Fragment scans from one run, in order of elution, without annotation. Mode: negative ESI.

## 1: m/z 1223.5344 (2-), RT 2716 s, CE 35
1201.831 [100%]
1199.874 [52%]
1209.113 [45%]
1192.762 [41%]
1205.831 [35%]
1186.846 [20%]
1687.762 [19%]
1208.415 [18%]
759.387 [17%]
1191.075 [15%]
1177.720 [14%]
1206.642 [12%]
1193.769 [12%]
1356.450 [11%]
1184.819 [10%]
1090.536 [10%]
1046.443 [9%]
1045.510 [8%]
1088.917 [8%]
1688.773 [8%]
985.560 [7%]
1041.307 [7%]
1200.798 [7%]
1168.754 [7%]
1005.777 [7%]
1385.619 [7%]
1054.309 [6%]
1196.960 [6%]

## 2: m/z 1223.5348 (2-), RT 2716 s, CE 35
1202.305 [100%]
1208.878 [63%]
1199.878 [53%]
1201.500 [52%]
1192.781 [45%]
1206.654 [44%]
1964.312 [40%]
1193.639 [31%]
1200.692 [24%]
1186.819 [23%]
1177.903 [20%]
1054.754 [19%]
759.416 [18%]
1205.902 [17%]
1688.830 [16%]
1178.677 [14%]
1180.178 [14%]
1090.155 [11%]
1357.612 [11%]
1209.646 [10%]
1687.785 [10%]
1356.529 [9%]
1385.711 [9%]
1184.845 [9%]
1091.123 [9%]
1316.661 [8%]
985.450 [8%]
1315.610 [8%]

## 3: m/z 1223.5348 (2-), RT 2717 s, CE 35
1201.604 [100%]
1978.303 [91%]
1984.521 [33%]
1199.604 [30%]
1192.628 [29%]
1208.596 [21%]
1186.578 [20%]
1177.742 [18%]
1205.641 [18%]
1687.686 [16%]
1090.630 [14%]
1356.628 [10%]
1054.480 [10%]
759.525 [10%]
1200.248 [9%]
1041.044 [8%]
1190.247 [8%]
1089.109 [8%]
1184.149 [8%]
1202.274 [7%]
985.119 [6%]
1170.796 [6%]
1032.349 [5%]
1095.443 [5%]
1181.717 [5%]
993.113 [5%]
1657.855 [5%]
1315.638 [5%]

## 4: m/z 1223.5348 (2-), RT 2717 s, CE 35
1202.263 [100%]
1200.385 [65%]
1208.997 [50%]
1193.184 [48%]
1209.817 [47%]
1206.749 [34%]
1201.206 [32%]
1194.168 [29%]
1203.062 [16%]
1191.395 [12%]
1090.477 [11%]
1688.948 [11%]
1187.380 [11%]
1205.905 [10%]
1091.609 [10%]
1055.208 [9%]
991.507 [9%]
1171.895 [9%]
1357.861 [8%]
1089.563 [8%]
759.375 [8%]
1184.206 [7%]
1644.696 [7%]
1177.892 [7%]
1178.786 [7%]
1043.567 [7%]
1045.910 [6%]
1242.356 [6%]

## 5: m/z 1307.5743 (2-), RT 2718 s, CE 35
1223.547 [100%]
1224.196 [69%]
1283.881 [54%]
1206.105 [49%]
1214.823 [40%]
1208.527 [37%]
1285.592 [32%]
1276.830 [23%]
1290.104 [15%]
1687.608 [14%]
1286.214 [13%]
1201.642 [13%]
1191.024 [12%]
1197.215 [12%]
1199.774 [12%]
1090.366 [11%]
1209.183 [11%]
1292.563 [11%]
1289.488 [10%]
1274.870 [10%]
1524.588 [10%]
927.425 [9%]
1261.691 [8%]
1688.756 [8%]
1184.430 [7%]
1943.176 [7%]
1270.605 [7%]
1277.860 [6%]

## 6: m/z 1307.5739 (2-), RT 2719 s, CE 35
1223.745 [100%]
1283.775 [29%]
1206.182 [29%]
1208.599 [21%]
1285.527 [21%]
1214.885 [18%]
1276.896 [10%]
1201.668 [10%]
1199.804 [10%]
1290.339 [10%]
1687.657 [9%]
1209.219 [8%]
1090.440 [8%]
1270.790 [7%]
1286.181 [7%]
1274.864 [7%]
1292.801 [7%]
1197.002 [7%]
1191.043 [5%]
1289.719 [5%]
1524.592 [5%]
985.575 [4%]
1197.626 [4%]
1186.752 [4%]

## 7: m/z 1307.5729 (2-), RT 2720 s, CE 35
1224.198 [100%]
1284.154 [37%]
1208.995 [31%]
1206.458 [29%]
1223.586 [26%]
1285.894 [23%]
1215.009 [17%]
1289.994 [14%]
1215.691 [12%]
1293.005 [12%]
1276.904 [11%]
1290.689 [10%]
1202.006 [10%]
1275.312 [9%]
1197.530 [7%]
1200.209 [7%]
927.457 [7%]
1688.743 [6%]
1271.023 [6%]
1268.917 [6%]
1187.127 [6%]
1262.331 [5%]
1184.905 [5%]
1687.822 [5%]
1209.748 [5%]
1278.210 [5%]
1191.264 [5%]
1054.880 [5%]

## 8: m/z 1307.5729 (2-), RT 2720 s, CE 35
1223.586 [100%]
1208.571 [29%]
1205.995 [28%]
1285.595 [25%]
1276.585 [18%]
1289.810 [16%]
1283.591 [16%]
1214.570 [15%]
1199.734 [11%]
1274.762 [11%]
1090.550 [10%]
1687.649 [10%]
1054.797 [9%]
1270.668 [9%]
1261.640 [9%]
1201.555 [8%]
1191.217 [6%]
1089.118 [6%]
1215.324 [5%]
1524.703 [5%]
1063.138 [5%]
1073.509 [5%]
1005.533 [5%]
1176.003 [5%]
1182.124 [4%]
1643.677 [4%]
1197.554 [4%]
1192.516 [4%]

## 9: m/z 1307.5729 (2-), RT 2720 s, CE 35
1224.260 [100%]
1284.334 [25%]
1286.318 [22%]
1209.045 [20%]
1215.360 [19%]
1206.472 [15%]
1290.349 [14%]
1202.288 [11%]
1277.326 [11%]
1209.717 [10%]
1207.089 [10%]
1688.732 [7%]
1262.343 [7%]
1200.409 [7%]
1293.089 [7%]
1271.404 [6%]
1275.379 [6%]
1285.459 [4%]

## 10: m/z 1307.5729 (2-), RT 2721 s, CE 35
1224.588 [100%]
1284.786 [39%]
1209.701 [31%]
1207.255 [28%]
1286.816 [25%]
1225.217 [25%]
1290.809 [19%]
1215.509 [16%]
1216.265 [14%]
1293.774 [13%]
1202.445 [12%]
1277.632 [11%]
1275.791 [9%]
1206.521 [9%]
1278.253 [7%]
1271.807 [7%]
1262.844 [7%]
1689.735 [6%]
1203.180 [6%]
1688.641 [6%]
1198.019 [6%]
1200.632 [5%]
1185.214 [5%]
927.579 [4%]
1286.112 [4%]
1090.295 [4%]
1201.308 [4%]
1192.148 [4%]

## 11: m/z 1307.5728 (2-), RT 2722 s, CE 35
1223.779 [100%]
1283.766 [34%]
1208.719 [30%]
1285.716 [25%]
1206.062 [20%]
1214.857 [19%]
1276.760 [14%]
1201.630 [13%]
1199.733 [10%]
1289.612 [9%]
1292.727 [9%]
1290.316 [8%]
1687.717 [8%]
1274.899 [8%]
927.438 [8%]
1206.693 [7%]
1270.721 [7%]
1183.922 [5%]
1090.544 [5%]
1196.886 [5%]
985.359 [5%]
1262.027 [4%]
1191.185 [4%]

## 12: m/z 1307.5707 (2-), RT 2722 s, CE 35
1224.263 [100%]
1208.993 [34%]
1206.433 [32%]
1284.276 [32%]
1285.957 [28%]
1215.290 [26%]
1223.619 [26%]
1197.520 [13%]
1290.003 [11%]
1202.004 [11%]
1199.962 [9%]
1293.157 [8%]
1688.777 [8%]
1277.058 [7%]
1184.292 [7%]
1290.741 [7%]
1286.720 [7%]
1277.900 [6%]
1269.202 [6%]
1687.725 [6%]
1187.017 [6%]
1262.100 [6%]
1268.281 [5%]
1283.604 [5%]
1281.411 [5%]
1055.068 [5%]
927.514 [5%]
1090.488 [5%]

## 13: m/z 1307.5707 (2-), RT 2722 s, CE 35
1206.230 [100%]
1263.786 [62%]
1223.584 [61%]
1970.285 [51%]
1095.168 [51%]
1276.699 [50%]
1385.723 [46%]
1997.162 [44%]
1292.477 [44%]
1422.710 [41%]
1687.483 [39%]
1283.741 [35%]
1196.914 [33%]
1214.556 [32%]
1072.434 [32%]
856.384 [30%]
1201.482 [29%]
987.004 [21%]
1032.455 [19%]
1356.800 [19%]
1270.710 [18%]
1973.484 [17%]
1224.689 [17%]
1281.137 [16%]
1998.758 [16%]
1945.180 [16%]
1055.529 [15%]
1516.046 [15%]

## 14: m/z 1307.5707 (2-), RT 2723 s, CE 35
1224.257 [100%]
1209.256 [31%]
1284.289 [30%]
1206.751 [22%]
1286.014 [20%]
1215.322 [17%]
1290.375 [16%]
1293.194 [13%]
1277.332 [11%]
1202.083 [8%]
1286.665 [8%]
1200.246 [7%]
1271.310 [6%]
1184.680 [6%]
1275.247 [5%]
1688.696 [5%]
1206.097 [5%]
1262.236 [5%]
1202.696 [5%]
927.422 [4%]
1197.462 [4%]

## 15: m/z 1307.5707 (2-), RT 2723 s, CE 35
1224.784 [100%]
1209.805 [31%]
1284.843 [31%]
1286.892 [21%]
1215.837 [20%]
1206.973 [17%]
1293.780 [12%]
1290.904 [12%]
1202.863 [12%]
1277.989 [10%]
1207.589 [8%]
1262.883 [7%]
1200.804 [5%]
1192.034 [5%]
1275.914 [5%]
1689.733 [5%]

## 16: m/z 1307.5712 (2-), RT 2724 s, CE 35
1223.901 [100%]
1284.107 [40%]
1286.002 [30%]
1208.919 [29%]
1206.290 [26%]
1215.257 [20%]
1276.914 [13%]
1289.936 [12%]
1292.934 [11%]
1224.705 [11%]
1290.551 [9%]
1200.125 [9%]
1201.928 [9%]
1184.440 [7%]
1687.637 [7%]
1688.669 [7%]
1197.485 [7%]
927.396 [6%]
1277.683 [5%]
1275.368 [5%]
1524.605 [4%]
1271.135 [4%]
1262.268 [4%]

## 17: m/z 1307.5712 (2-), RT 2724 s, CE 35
1223.625 [100%]
1276.336 [25%]
1201.397 [13%]
1268.474 [12%]
1206.767 [9%]
1292.505 [9%]
1289.881 [8%]
1687.767 [8%]
1277.471 [7%]
1192.578 [6%]
1208.700 [6%]
1271.443 [6%]
1042.672 [6%]
909.540 [6%]
1284.208 [6%]
1927.146 [6%]
1214.744 [5%]
759.554 [5%]
1285.552 [5%]
1254.212 [5%]
1205.691 [5%]
1524.506 [4%]

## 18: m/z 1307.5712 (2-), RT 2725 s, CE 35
1224.267 [100%]
1284.335 [28%]
1209.229 [26%]
1286.246 [24%]
1206.834 [17%]
1202.343 [12%]
1290.689 [11%]
1215.627 [11%]
1277.281 [10%]
1214.984 [9%]
1206.214 [8%]
1293.117 [7%]
1688.643 [6%]
1275.404 [6%]
1271.346 [5%]
1185.044 [5%]
1054.948 [4%]
1198.157 [4%]
1290.044 [4%]

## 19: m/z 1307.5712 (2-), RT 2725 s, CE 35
1224.891 [100%]
1284.999 [34%]
1209.930 [31%]
1207.394 [27%]
1286.913 [25%]
1215.992 [18%]
1291.158 [15%]
1293.890 [14%]
1278.017 [12%]
1202.991 [11%]
1198.795 [8%]
1272.039 [8%]
1185.386 [7%]
1200.831 [7%]
1276.076 [6%]
1206.427 [6%]
1689.734 [5%]
1225.693 [5%]
1263.018 [4%]
1216.866 [4%]
1090.136 [4%]
1278.715 [4%]
1269.153 [4%]

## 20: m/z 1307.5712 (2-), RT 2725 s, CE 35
1225.228 [100%]
1285.213 [31%]
1291.388 [21%]
1210.307 [21%]
1287.255 [20%]
1207.610 [18%]
1216.023 [17%]
1224.554 [17%]
1216.681 [14%]
1294.030 [11%]
1278.103 [11%]
1209.662 [9%]
1185.681 [9%]
1200.979 [8%]
1272.221 [8%]
1263.226 [7%]
1202.964 [6%]
1206.986 [6%]
1278.901 [5%]
1208.250 [5%]
1689.775 [4%]

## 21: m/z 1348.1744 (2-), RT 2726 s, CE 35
1324.515 [100%]
1327.439 [72%]
1330.549 [51%]
1318.534 [38%]
1333.197 [34%]
1261.983 [34%]
751.553 [32%]
1282.868 [31%]
1333.853 [21%]
1331.318 [19%]
1715.939 [18%]
1926.870 [18%]
1086.456 [18%]
1645.817 [17%]
962.590 [17%]
651.516 [16%]
1927.922 [15%]
1315.429 [12%]
1646.848 [12%]
1274.055 [11%]
1321.643 [11%]
963.621 [10%]
1698.772 [10%]
1014.693 [9%]
1716.870 [7%]
1077.044 [7%]
1732.882 [7%]
1303.282 [6%]

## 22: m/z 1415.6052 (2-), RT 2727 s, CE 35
1391.933 [100%]
1398.026 [95%]
1385.260 [56%]
1393.825 [54%]
1382.727 [54%]
1307.797 [45%]
1206.006 [43%]
1687.639 [33%]
1143.365 [30%]
1384.433 [27%]
1272.088 [26%]
1392.729 [24%]
1388.794 [24%]
1369.770 [20%]
1299.083 [20%]
1375.784 [19%]
1054.771 [15%]
1263.679 [14%]
1170.578 [14%]
1339.084 [13%]
1090.605 [12%]
1374.547 [12%]
1223.529 [11%]
1283.706 [11%]
1366.933 [10%]
1389.492 [9%]
1688.793 [9%]
1361.112 [9%]

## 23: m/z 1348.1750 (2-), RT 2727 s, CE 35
1324.886 [100%]
1333.661 [59%]
1327.947 [55%]
1331.302 [48%]
1330.530 [30%]
751.540 [28%]
1318.671 [26%]
1283.268 [25%]
1262.088 [23%]
1086.619 [19%]
1315.583 [19%]
1327.160 [16%]
651.492 [16%]
1253.156 [16%]
962.526 [15%]
1077.570 [15%]
1717.036 [14%]
1927.855 [13%]
1324.147 [13%]
1645.856 [12%]
1926.892 [12%]
1316.382 [12%]
1334.363 [12%]
1085.988 [11%]
1322.144 [11%]
963.542 [11%]
1715.941 [11%]
1646.861 [11%]

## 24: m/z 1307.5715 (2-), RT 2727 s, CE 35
1225.029 [100%]
1207.449 [23%]
1287.108 [21%]
1285.110 [21%]
1210.317 [20%]
1225.704 [19%]
1278.208 [17%]
1203.141 [13%]
1285.758 [13%]
1216.599 [13%]
1291.192 [12%]
1294.135 [11%]
1215.972 [10%]
1209.703 [9%]
1198.748 [9%]
1291.931 [8%]
1276.313 [8%]
1208.165 [6%]
1287.725 [6%]
1200.995 [6%]
1263.420 [5%]
1185.369 [4%]
1272.690 [4%]
1689.681 [4%]
1271.893 [4%]

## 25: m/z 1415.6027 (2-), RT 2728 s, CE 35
1398.296 [100%]
1392.282 [99%]
1385.104 [53%]
1307.949 [44%]
1385.753 [37%]
1393.859 [33%]
1394.572 [27%]
1400.915 [26%]
1206.736 [25%]
1389.405 [25%]
1383.335 [22%]
1308.583 [20%]
1688.871 [18%]
1740.744 [16%]
1206.068 [15%]
1376.447 [13%]
1687.854 [12%]
1348.383 [11%]
1143.475 [11%]
1090.580 [10%]
985.288 [10%]
1741.782 [9%]
1399.180 [9%]
1198.044 [9%]
1390.162 [8%]
1374.531 [8%]
1126.486 [8%]
1369.971 [8%]

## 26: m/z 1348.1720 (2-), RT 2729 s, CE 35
1324.436 [100%]
1330.554 [58%]
1333.195 [35%]
1327.135 [34%]
1318.474 [29%]
1315.745 [29%]
751.515 [27%]
1333.850 [26%]
1327.762 [24%]
1645.791 [21%]
1282.955 [20%]
1086.308 [20%]
1926.940 [19%]
1331.270 [18%]
962.495 [18%]
651.536 [17%]
1261.611 [16%]
1014.450 [15%]
1262.263 [15%]
1927.924 [12%]
1715.957 [12%]
1077.366 [12%]
963.474 [11%]
1273.873 [11%]
1716.823 [11%]
1698.828 [10%]
1312.530 [10%]
1309.610 [8%]

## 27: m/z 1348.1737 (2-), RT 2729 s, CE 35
1324.593 [100%]
1330.535 [47%]
1333.933 [46%]
1327.848 [43%]
1327.056 [33%]
1333.164 [31%]
751.509 [30%]
1318.462 [28%]
1331.399 [27%]
1325.362 [24%]
1086.418 [24%]
1315.799 [21%]
1262.024 [21%]
1927.864 [18%]
1926.873 [17%]
962.541 [17%]
1645.830 [16%]
1282.823 [16%]
963.605 [14%]
1274.103 [14%]
1715.811 [13%]
1716.752 [13%]
1646.878 [12%]
1283.683 [12%]
651.567 [11%]
1014.650 [10%]
1319.368 [9%]
1321.572 [6%]

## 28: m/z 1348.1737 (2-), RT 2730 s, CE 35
1327.118 [100%]
1324.201 [92%]
1330.713 [67%]
751.497 [57%]
1333.196 [52%]
1318.342 [49%]
1715.863 [45%]
1926.897 [43%]
962.525 [41%]
1261.751 [37%]
1645.847 [33%]
1282.599 [30%]
1330.074 [26%]
1946.917 [25%]
1086.204 [23%]
1014.502 [23%]
1315.160 [21%]
651.476 [20%]
1252.815 [19%]
1021.957 [17%]
963.298 [17%]
1013.190 [14%]
749.499 [14%]
1315.899 [14%]
1159.137 [13%]
1697.764 [13%]
1077.091 [12%]
1908.861 [12%]

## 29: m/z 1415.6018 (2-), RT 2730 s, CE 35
1397.856 [100%]
1391.934 [93%]
1384.914 [82%]
1394.065 [56%]
1398.564 [35%]
1308.187 [31%]
1205.940 [28%]
1298.231 [22%]
1385.877 [21%]
1388.860 [20%]
1687.784 [19%]
1206.574 [19%]
1299.105 [19%]
1143.440 [18%]
1285.762 [18%]
1307.542 [17%]
1370.200 [17%]
1383.295 [17%]
1347.731 [17%]
819.233 [15%]
1378.901 [14%]
1688.798 [13%]
1400.744 [12%]
1382.645 [12%]
1360.914 [12%]
1292.982 [11%]
1125.462 [11%]
1315.674 [11%]

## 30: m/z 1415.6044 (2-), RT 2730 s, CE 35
1385.163 [100%]
1392.046 [85%]
1398.752 [61%]
1398.014 [51%]
1392.795 [45%]
1308.016 [43%]
1394.044 [35%]
1401.090 [30%]
1383.467 [30%]
1376.345 [30%]
1206.397 [28%]
1389.732 [19%]
1687.522 [17%]
1394.725 [16%]
1125.443 [15%]
1143.497 [14%]
1189.159 [14%]
1688.584 [13%]
1090.502 [13%]
1191.659 [13%]
1347.979 [12%]
1126.255 [12%]
1339.072 [11%]
1386.282 [11%]
1367.915 [10%]
1357.460 [10%]
1298.939 [10%]
1369.684 [10%]

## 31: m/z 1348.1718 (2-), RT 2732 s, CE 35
1324.438 [100%]
1327.459 [75%]
1330.413 [57%]
1333.798 [39%]
1261.864 [38%]
751.548 [38%]
1333.158 [37%]
1086.277 [28%]
1926.884 [26%]
1318.128 [24%]
962.570 [21%]
1645.843 [21%]
1315.459 [20%]
1715.958 [19%]
651.470 [17%]
1331.233 [17%]
1014.472 [15%]
1252.969 [14%]
1646.787 [14%]
1273.898 [12%]
1282.633 [11%]
1077.184 [11%]
1318.831 [10%]
1697.854 [10%]
1022.238 [9%]
1013.278 [8%]
1325.305 [8%]
963.605 [8%]

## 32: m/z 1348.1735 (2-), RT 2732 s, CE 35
1324.464 [100%]
1327.407 [64%]
1330.530 [61%]
1333.772 [58%]
1333.125 [47%]
751.664 [42%]
1261.814 [34%]
1318.386 [33%]
1325.304 [33%]
1086.318 [30%]
1331.369 [30%]
1315.526 [28%]
1328.164 [28%]
1926.909 [26%]
1645.839 [26%]
1927.958 [23%]
962.509 [23%]
651.469 [22%]
1715.819 [22%]
1282.868 [21%]
1646.967 [21%]
1014.476 [18%]
1013.424 [16%]
1319.256 [16%]
1316.248 [13%]
1283.645 [13%]
1252.898 [13%]
1274.035 [13%]

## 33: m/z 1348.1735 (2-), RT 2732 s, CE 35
1324.262 [100%]
1333.176 [70%]
1327.250 [67%]
1330.375 [43%]
1261.668 [36%]
751.602 [32%]
1926.943 [30%]
962.652 [27%]
1318.234 [23%]
1715.850 [23%]
1086.108 [22%]
1315.317 [21%]
1645.924 [21%]
1282.693 [20%]
1321.562 [18%]
651.443 [16%]
1273.785 [15%]
1312.304 [11%]
1908.733 [10%]
1697.670 [10%]
1014.561 [9%]
1698.924 [9%]
1309.099 [9%]
1946.985 [8%]
1002.536 [8%]
1603.777 [8%]
1331.210 [7%]
1205.507 [7%]

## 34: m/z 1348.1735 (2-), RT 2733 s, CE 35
1333.923 [100%]
1325.384 [74%]
1331.126 [68%]
1324.736 [67%]
1327.720 [57%]
751.518 [32%]
1086.410 [28%]
1262.146 [27%]
1927.891 [23%]
1331.878 [23%]
1328.343 [23%]
963.632 [22%]
1318.684 [21%]
1283.145 [21%]
752.527 [20%]
1646.831 [20%]
1319.417 [19%]
651.423 [18%]
1316.468 [18%]
962.538 [18%]
1262.845 [17%]
1283.816 [13%]
1716.875 [13%]
1645.720 [13%]
1322.177 [12%]
1928.899 [12%]
1312.931 [11%]
1014.668 [11%]

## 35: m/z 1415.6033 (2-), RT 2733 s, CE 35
1397.854 [100%]
1391.839 [93%]
1384.761 [52%]
1393.710 [47%]
1382.781 [40%]
1206.210 [40%]
1307.792 [40%]
1400.724 [35%]
1369.966 [25%]
1687.808 [25%]
1375.783 [22%]
1398.715 [20%]
1376.712 [18%]
1740.492 [18%]
1388.975 [17%]
1143.523 [17%]
1197.283 [16%]
1090.288 [14%]
1292.517 [12%]
1347.997 [12%]
1356.826 [12%]
1325.847 [10%]
1298.755 [9%]
1383.673 [8%]
1046.474 [8%]
1125.384 [8%]
941.375 [8%]
1126.500 [8%]

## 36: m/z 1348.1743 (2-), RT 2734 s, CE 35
1941.592 [100%]
1324.168 [90%]
1333.206 [84%]
1327.189 [77%]
1330.395 [73%]
1261.588 [54%]
1926.980 [47%]
751.571 [41%]
1645.823 [33%]
1318.151 [32%]
962.500 [31%]
1315.178 [25%]
651.498 [25%]
1715.898 [22%]
1282.735 [21%]
1086.046 [16%]
1252.758 [16%]
1697.624 [13%]
1324.798 [13%]
1732.933 [12%]
1321.474 [12%]
1014.624 [11%]
1908.823 [11%]
1318.841 [11%]
1947.034 [9%]
1265.298 [9%]
1303.326 [9%]
1030.627 [9%]

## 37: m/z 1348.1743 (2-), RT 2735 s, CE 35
1325.348 [100%]
1327.939 [87%]
1331.007 [84%]
1324.695 [69%]
1334.389 [67%]
1333.704 [45%]
1262.450 [41%]
1283.439 [35%]
1331.832 [35%]
1086.561 [34%]
1319.337 [34%]
751.564 [33%]
1315.953 [32%]
1646.782 [21%]
1927.836 [20%]
651.435 [20%]
963.570 [19%]
962.605 [18%]
1928.802 [18%]
1322.339 [18%]
752.537 [17%]
1716.805 [16%]
1316.840 [14%]
1318.661 [14%]
1948.014 [13%]
1647.903 [13%]
1275.079 [12%]
1013.894 [12%]

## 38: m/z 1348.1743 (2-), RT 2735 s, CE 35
1325.387 [100%]
1334.395 [71%]
1331.538 [63%]
1328.187 [37%]
1319.477 [32%]
1262.727 [23%]
1328.822 [23%]
1316.487 [17%]
1283.632 [17%]
1087.346 [17%]
752.531 [14%]
1274.854 [13%]
751.584 [13%]
1928.889 [13%]
1322.998 [13%]
1927.854 [12%]
1647.840 [12%]
1263.497 [10%]
1284.314 [10%]
1077.835 [9%]
651.569 [9%]
962.584 [9%]
1716.785 [8%]
1717.870 [8%]
1332.593 [8%]
1310.295 [8%]
1014.231 [8%]
1253.713 [8%]

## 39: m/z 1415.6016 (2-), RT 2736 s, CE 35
1391.944 [100%]
1398.080 [78%]
1206.424 [72%]
1394.080 [67%]
1385.458 [66%]
1383.279 [56%]
1392.603 [48%]
1398.819 [48%]
1308.036 [39%]
1400.943 [35%]
1375.782 [33%]
1384.842 [28%]
1687.712 [28%]
1688.794 [27%]
1389.350 [26%]
1376.948 [25%]
1740.795 [16%]
1339.025 [16%]
1348.099 [16%]
1293.011 [15%]
1125.474 [15%]
1333.399 [15%]
1361.484 [14%]
1379.187 [13%]
1197.911 [13%]
1187.629 [12%]
1369.972 [12%]
1298.725 [12%]

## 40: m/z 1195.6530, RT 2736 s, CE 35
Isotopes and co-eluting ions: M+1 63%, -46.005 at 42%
1137.946 [100%]
1122.607 [93%]
1107.336 [87%]
969.479 [66%]
1151.829 [26%]

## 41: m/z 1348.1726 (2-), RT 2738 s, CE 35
1324.942 [100%]
1327.967 [68%]
1331.426 [65%]
1334.374 [55%]
1283.427 [35%]
1333.669 [33%]
1262.530 [24%]
1316.412 [24%]
1274.637 [23%]
1086.941 [20%]
1325.754 [19%]
751.547 [19%]
1319.233 [18%]
1318.630 [18%]
1927.913 [16%]
1646.910 [15%]
752.552 [15%]
962.540 [15%]
1330.562 [14%]
1716.913 [12%]
963.546 [11%]
651.492 [11%]
652.549 [11%]
1303.862 [10%]
1328.783 [10%]
1928.734 [10%]
1253.752 [10%]
1014.378 [9%]

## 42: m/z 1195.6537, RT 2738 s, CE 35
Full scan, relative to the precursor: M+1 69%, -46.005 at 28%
1124.162 [100%]
1137.633 [74%]
1146.374 [63%]
615.265 [43%]
985.685 [38%]
1162.920 [30%]
1175.185 [14%]
1122.115 [12%]

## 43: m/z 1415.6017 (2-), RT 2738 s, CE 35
1625.759 [100%]
1384.636 [92%]
1397.430 [77%]
1391.743 [77%]
1206.107 [68%]
1272.133 [56%]
1371.493 [55%]
1687.856 [53%]
1393.792 [48%]
1083.235 [47%]
1323.745 [41%]
1307.878 [39%]
1559.589 [37%]
1347.973 [22%]
1200.195 [22%]
1374.435 [21%]
1400.610 [21%]
1740.971 [19%]
1980.583 [18%]
1338.734 [17%]
1562.098 [15%]
1809.542 [14%]
1398.244 [14%]
1669.827 [13%]
1143.373 [12%]
1298.872 [12%]
1916.071 [12%]
1722.587 [11%]

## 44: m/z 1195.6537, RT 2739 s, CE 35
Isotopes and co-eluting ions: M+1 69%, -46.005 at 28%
1152.015 [100%]
1125.058 [76%]
940.406 [74%]
1129.568 [29%]
694.486 [25%]

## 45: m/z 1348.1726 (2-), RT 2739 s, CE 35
1334.389 [100%]
1328.234 [84%]
1331.435 [79%]
1325.183 [73%]
1325.870 [44%]
1332.250 [40%]
751.435 [33%]
1319.235 [33%]
963.515 [29%]
1283.804 [26%]
1086.883 [22%]
1329.059 [21%]
1316.447 [20%]
1262.558 [19%]
1031.755 [19%]
1646.798 [18%]
1929.048 [18%]
752.559 [17%]
1072.613 [17%]
1323.034 [14%]
1716.864 [14%]
1014.398 [14%]
1717.840 [12%]
1318.136 [12%]
1928.110 [12%]
1313.845 [11%]
1274.814 [11%]
651.460 [11%]

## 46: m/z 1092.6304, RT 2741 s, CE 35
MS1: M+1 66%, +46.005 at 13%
1075.676 [100%]
1050.634 [82%]
766.479 [63%]
740.512 [28%]
683.465 [27%]
748.365 [23%]
439.364 [15%]
652.320 [15%]
946.564 [10%]
975.479 [10%]
504.553 [6%]
618.702 [6%]
479.741 [6%]
896.513 [5%]
522.444 [4%]
1069.993 [4%]
958.733 [4%]
1071.818 [4%]

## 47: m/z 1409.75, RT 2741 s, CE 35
1389.654 [100%]
1387.170 [86%]
1382.404 [58%]
1381.258 [45%]
1394.532 [45%]
1386.084 [44%]
1379.358 [38%]
1390.420 [37%]
1318.934 [35%]
1392.084 [33%]
1366.330 [33%]
1327.099 [28%]
1283.872 [25%]
1383.454 [25%]
1370.622 [24%]
1288.503 [24%]
1155.308 [22%]
1265.172 [20%]
1151.845 [20%]
688.381 [19%]
1314.636 [18%]
1044.442 [16%]
1388.683 [15%]
805.901 [14%]
1187.996 [14%]
1379.970 [12%]
1347.840 [11%]
1181.720 [11%]

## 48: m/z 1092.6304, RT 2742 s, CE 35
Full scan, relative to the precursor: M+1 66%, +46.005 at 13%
1075.583 [100%]
766.517 [81%]
1050.582 [57%]
1076.675 [49%]
1051.642 [37%]
683.521 [34%]
767.479 [28%]
439.271 [27%]
740.618 [27%]
748.434 [21%]
975.701 [19%]
652.530 [17%]
749.488 [12%]
505.244 [11%]
976.706 [9%]
504.392 [8%]
522.566 [8%]
653.377 [8%]
684.529 [8%]
958.726 [7%]
724.405 [6%]
959.585 [5%]
503.268 [4%]
506.592 [4%]
896.600 [4%]
397.122 [4%]
463.194 [4%]

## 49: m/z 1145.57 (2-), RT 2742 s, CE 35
1130.461 [100%]
1127.346 [80%]
1121.480 [62%]
951.648 [37%]
896.410 [30%]
1115.600 [30%]
1124.299 [29%]
1446.614 [20%]
1376.801 [19%]
1757.915 [18%]
1111.970 [17%]
1128.179 [17%]
1118.602 [17%]
878.587 [16%]
482.488 [16%]
942.818 [15%]
1447.928 [14%]
1747.091 [14%]
514.454 [14%]
877.611 [13%]
1058.253 [13%]
1049.157 [13%]
952.252 [12%]
887.075 [12%]
1377.550 [11%]
1015.971 [10%]
927.498 [10%]
881.537 [10%]

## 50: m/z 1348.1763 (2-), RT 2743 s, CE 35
1965.121 [100%]
1325.491 [35%]
1331.435 [22%]
1328.266 [21%]
1334.274 [16%]
1334.905 [14%]
1319.525 [13%]
1087.000 [9%]
1262.795 [9%]
1284.350 [8%]
1160.190 [7%]
1928.688 [7%]
963.066 [7%]
1014.552 [7%]
751.422 [6%]
1332.356 [6%]
752.650 [6%]
1647.927 [5%]
1329.200 [5%]
1646.639 [5%]
1259.832 [5%]
1316.777 [5%]

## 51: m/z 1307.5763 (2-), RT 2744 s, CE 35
1999.278 [100%]
1223.732 [87%]
1214.833 [33%]
1206.102 [30%]
1283.763 [28%]
1208.533 [26%]
1289.928 [23%]
1201.788 [21%]
1285.695 [18%]
1209.194 [18%]
1292.746 [17%]
1277.234 [16%]
1687.655 [11%]
1276.523 [10%]
1274.911 [10%]
927.405 [8%]
1190.677 [8%]
1199.641 [8%]
985.478 [8%]
1269.310 [7%]
1688.815 [7%]
1188.611 [7%]
1197.291 [7%]
1286.313 [7%]
1270.805 [6%]
1215.641 [6%]
1263.566 [5%]
1186.543 [5%]

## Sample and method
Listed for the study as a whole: food metagenome, blank sample
Mass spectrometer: LTQ-FT (Thermo Fisher Scientific)
This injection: organism: food metagenome; food: Liquid milk
Title: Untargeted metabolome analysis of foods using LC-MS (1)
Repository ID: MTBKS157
